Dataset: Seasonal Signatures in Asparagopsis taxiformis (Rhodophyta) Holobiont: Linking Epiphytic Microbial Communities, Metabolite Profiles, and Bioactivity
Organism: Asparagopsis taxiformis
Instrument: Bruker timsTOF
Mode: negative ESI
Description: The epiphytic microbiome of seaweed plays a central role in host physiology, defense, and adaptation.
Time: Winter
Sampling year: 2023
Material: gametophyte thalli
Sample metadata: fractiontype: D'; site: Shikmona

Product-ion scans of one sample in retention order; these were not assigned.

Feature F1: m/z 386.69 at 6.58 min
mz,intensity
126.90,977
172.85,999

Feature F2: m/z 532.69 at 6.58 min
mz,intensity
126.90,999
160.84,347
216.90,214

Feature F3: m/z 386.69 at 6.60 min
mz,intensity
169.09,999

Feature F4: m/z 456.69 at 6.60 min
mz,intensity
126.90,999
214.92,338
416.78,282

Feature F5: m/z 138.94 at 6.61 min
mz,intensity
115.92,999

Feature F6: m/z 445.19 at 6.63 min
mz,intensity
126.90,521
140.94,999

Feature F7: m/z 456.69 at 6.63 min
mz,intensity
126.90,999

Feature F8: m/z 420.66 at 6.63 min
mz,intensity
126.91,999
160.84,37
286.74,72

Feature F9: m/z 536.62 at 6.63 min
mz,intensity
126.91,946
373.83,648
412.75,999

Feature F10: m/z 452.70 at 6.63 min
mz,intensity
126.91,999
179.00,423

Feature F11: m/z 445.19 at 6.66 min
mz,intensity
126.90,999

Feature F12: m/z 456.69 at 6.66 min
mz,intensity
126.91,999
214.92,638
252.83,652
294.84,791

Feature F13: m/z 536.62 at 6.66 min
mz,intensity
126.91,999
326.69,448

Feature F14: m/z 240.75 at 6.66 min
mz,intensity
240.75,999

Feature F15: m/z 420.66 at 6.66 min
mz,intensity
126.91,999
160.84,23
286.73,23
288.73,48

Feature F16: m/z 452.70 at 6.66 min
mz,intensity
118.92,999

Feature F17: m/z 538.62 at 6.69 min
mz,intensity
126.91,999

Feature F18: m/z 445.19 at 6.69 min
mz,intensity
402.28,999

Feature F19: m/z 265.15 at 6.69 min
mz,intensity
265.14,999

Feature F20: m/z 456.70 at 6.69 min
mz,intensity
126.91,999
265.84,506

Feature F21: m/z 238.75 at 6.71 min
mz,intensity
221.07,999

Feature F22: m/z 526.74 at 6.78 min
mz,intensity
126.90,999
216.89,69

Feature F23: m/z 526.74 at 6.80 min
mz,intensity
126.91,999
274.82,175

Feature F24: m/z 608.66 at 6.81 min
mz,intensity
126.90,999

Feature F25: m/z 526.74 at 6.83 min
mz,intensity
126.91,999

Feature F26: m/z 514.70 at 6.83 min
mz,intensity
126.90,999
174.84,221
181.01,251
373.78,359

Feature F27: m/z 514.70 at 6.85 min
mz,intensity
126.91,999
447.86,116

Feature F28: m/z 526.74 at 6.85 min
mz,intensity
126.90,999

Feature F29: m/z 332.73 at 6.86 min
mz,intensity
126.90,999
162.97,649

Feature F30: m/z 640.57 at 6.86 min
mz,intensity
126.90,999
264.98,66
478.75,88
480.74,145
482.74,90

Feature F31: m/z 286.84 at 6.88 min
mz,intensity
118.92,736
211.21,648
258.84,999

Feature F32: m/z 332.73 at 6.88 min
mz,intensity
126.91,999

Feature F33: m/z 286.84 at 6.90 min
mz,intensity
111.98,866
118.91,679
230.85,506
258.84,932
258.85,826
286.74,666
287.22,999

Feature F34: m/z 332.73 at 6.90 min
mz,intensity
126.91,999

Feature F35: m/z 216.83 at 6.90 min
mz,intensity
172.84,999

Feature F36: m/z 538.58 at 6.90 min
mz,intensity
117.93,298
126.91,999

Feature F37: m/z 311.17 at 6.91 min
mz,intensity
126.91,158
140.97,168
311.17,999

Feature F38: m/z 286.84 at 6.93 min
mz,intensity
118.91,999

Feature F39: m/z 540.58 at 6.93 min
mz,intensity
126.91,999

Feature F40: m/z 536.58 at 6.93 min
mz,intensity
126.91,999
182.83,534
250.75,511
296.84,704

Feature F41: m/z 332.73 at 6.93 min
mz,intensity
126.91,999
332.72,296

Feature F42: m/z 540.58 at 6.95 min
mz,intensity
126.90,999

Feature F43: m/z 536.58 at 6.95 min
mz,intensity
126.90,999

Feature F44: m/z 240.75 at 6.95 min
mz,intensity
241.22,999

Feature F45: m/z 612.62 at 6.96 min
mz,intensity
126.90,788
248.76,240
250.75,999
252.75,954
283.81,489
285.81,477
298.83,514
300.84,415
302.84,423
444.64,323

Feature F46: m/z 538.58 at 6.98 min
mz,intensity
126.91,999
252.75,310

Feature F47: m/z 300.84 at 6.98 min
mz,intensity
223.06,999

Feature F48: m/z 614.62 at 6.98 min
mz,intensity
126.91,770
205.89,211
250.75,566
252.75,289
254.75,322
285.81,274
287.81,207
298.84,359
300.84,999
444.64,248

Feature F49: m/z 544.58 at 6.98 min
mz,intensity
126.91,999

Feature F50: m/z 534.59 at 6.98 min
mz,intensity
126.91,999
310.99,278

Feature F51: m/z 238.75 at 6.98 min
mz,intensity
221.07,999

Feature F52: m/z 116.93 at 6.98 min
mz,intensity
116.93,999

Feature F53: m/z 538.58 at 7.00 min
mz,intensity
126.90,999

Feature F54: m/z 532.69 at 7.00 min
mz,intensity
126.90,999
184.82,193
311.91,132
464.44,172

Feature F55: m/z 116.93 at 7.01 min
mz,intensity
100.92,662
116.93,999

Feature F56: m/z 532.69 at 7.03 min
mz,intensity
100.99,170
126.91,999
172.84,146

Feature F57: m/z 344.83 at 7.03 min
mz,intensity
126.90,999
344.83,297

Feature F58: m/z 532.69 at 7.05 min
mz,intensity
126.90,999
138.92,121
325.19,121
470.72,121
491.22,121

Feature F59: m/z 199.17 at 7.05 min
mz,intensity
199.17,999

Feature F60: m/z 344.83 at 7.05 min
mz,intensity
126.91,999
344.83,508
